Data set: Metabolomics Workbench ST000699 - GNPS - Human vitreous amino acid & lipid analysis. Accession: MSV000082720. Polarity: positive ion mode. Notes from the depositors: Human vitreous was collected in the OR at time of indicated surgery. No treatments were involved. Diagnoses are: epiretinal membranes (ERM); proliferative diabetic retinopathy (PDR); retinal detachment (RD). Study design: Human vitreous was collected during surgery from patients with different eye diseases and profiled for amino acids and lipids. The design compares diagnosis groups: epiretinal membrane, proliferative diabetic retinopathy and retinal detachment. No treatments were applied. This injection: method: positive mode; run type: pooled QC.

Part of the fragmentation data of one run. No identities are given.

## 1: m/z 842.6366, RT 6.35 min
184.0731=14
784.5856=100
842.6310=29

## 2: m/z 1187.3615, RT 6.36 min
184.0730=7
747.4960=8
772.5861=9
784.5830=98
785.5870=6
806.5664=100
808.5844=7
1187.3644=40

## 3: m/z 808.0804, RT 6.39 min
184.0729=100
602.5217=5
624.5029=13
748.4969=14
784.5793=10
785.5837=7
806.5715=12
808.0719=6

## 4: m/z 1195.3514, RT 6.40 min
184.0733=6
784.5848=50
785.5884=68
786.5911=50
787.5946=16
788.6010=3
1195.3489=100

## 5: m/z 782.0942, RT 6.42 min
124.9987=5
184.0727=100
185.0752=9
579.5279=4
625.5128=10
695.5046=5
732.6250=6
753.5923=11
758.5611=11
759.5679=10
760.5652=13
761.5908=5
772.5871=23
773.5940=14
773.6251=7
774.5958=10
782.0936=5

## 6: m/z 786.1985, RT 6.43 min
124.9998=5
184.0730=100
185.0760=19

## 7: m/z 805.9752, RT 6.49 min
184.0731=49
747.4963=5
784.5834=100
785.5877=58
786.5949=7
796.5821=8
797.5883=13

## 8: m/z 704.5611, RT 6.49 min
184.0731=28
185.0763=1
563.5003=19
704.5569=100

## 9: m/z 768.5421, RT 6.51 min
184.0729=100
185.0758=7
579.5340=60
627.5245=7
751.5475=4
766.1190=6

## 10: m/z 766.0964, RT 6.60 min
184.0738=34
185.0771=10
186.0791=10
187.0813=6
496.3446=4
577.5143=5
579.5366=8
580.5371=100
625.5176=58
760.5810=33

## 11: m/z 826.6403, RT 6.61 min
184.0751=28
766.5609=6
766.5936=26
768.5921=87
826.6296=100

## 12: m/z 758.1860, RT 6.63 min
184.0729=100

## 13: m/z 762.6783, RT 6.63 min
125.0000=6
184.0736=100
185.0764=59
186.0781=34
760.1459=17

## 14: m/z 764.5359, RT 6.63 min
184.0732=47
185.0760=22
186.0775=23
187.0805=5
579.5336=100
762.5931=5
764.5267=6

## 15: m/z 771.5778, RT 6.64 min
184.0732=100
185.0762=15
599.5015=8
723.4968=11
760.5851=66
761.5859=5
762.5918=7
763.5920=5

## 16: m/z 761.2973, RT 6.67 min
124.9999=5
184.0726=100
185.0754=5

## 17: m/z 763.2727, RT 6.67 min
184.0725=100
185.0758=28
186.0774=10
760.5795=5

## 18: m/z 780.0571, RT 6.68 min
184.0731=22
419.2502=1
478.3118=2
478.3305=10
479.3283=4
504.3444=15
505.3456=4
577.5145=5
578.5201=3
596.5378=7
638.4293=2
639.5339=2
651.9380=5
720.4999=2
720.5234=2
720.5504=3
739.4517=3
760.5803=10
761.5944=7
762.5770=3
772.5088=1
780.0605=100

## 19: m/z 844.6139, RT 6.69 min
184.0735=28
786.5985=78
834.6010=13
835.6062=27
836.6071=25
837.6167=10
844.6171=100

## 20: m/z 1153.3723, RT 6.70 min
184.0726=12
760.5853=100
761.5936=9
762.5812=5
783.5698=9
786.6016=65
834.6115=7

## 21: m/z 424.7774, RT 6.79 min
343.1947=100
424.7802=16

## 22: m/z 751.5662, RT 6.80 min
203.1775=7
305.2817=5
361.2733=80
362.2754=100
387.2856=7
388.2899=10
390.2747=63
391.2802=46
484.2804=8
485.2797=7
609.5173=7
610.5253=66
733.5424=11

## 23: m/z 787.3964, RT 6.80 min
124.9996=6
184.0730=100
185.0760=12

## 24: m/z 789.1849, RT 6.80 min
124.9995=4
184.0731=100
185.0759=31
186.0775=12

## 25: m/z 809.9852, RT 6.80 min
184.0732=100
750.5091=4
786.6022=5

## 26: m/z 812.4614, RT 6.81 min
184.0732=100
185.0761=23
186.0777=7

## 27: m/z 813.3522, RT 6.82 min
184.0727=100
185.0753=25
186.0769=11
502.3255=6

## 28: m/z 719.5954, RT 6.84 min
184.0728=100
185.0759=16
577.5129=8
578.5207=81

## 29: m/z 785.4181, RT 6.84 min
184.0728=100
185.0757=17
782.5728=7

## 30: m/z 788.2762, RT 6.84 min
124.9998=5
184.0732=100
185.0760=20
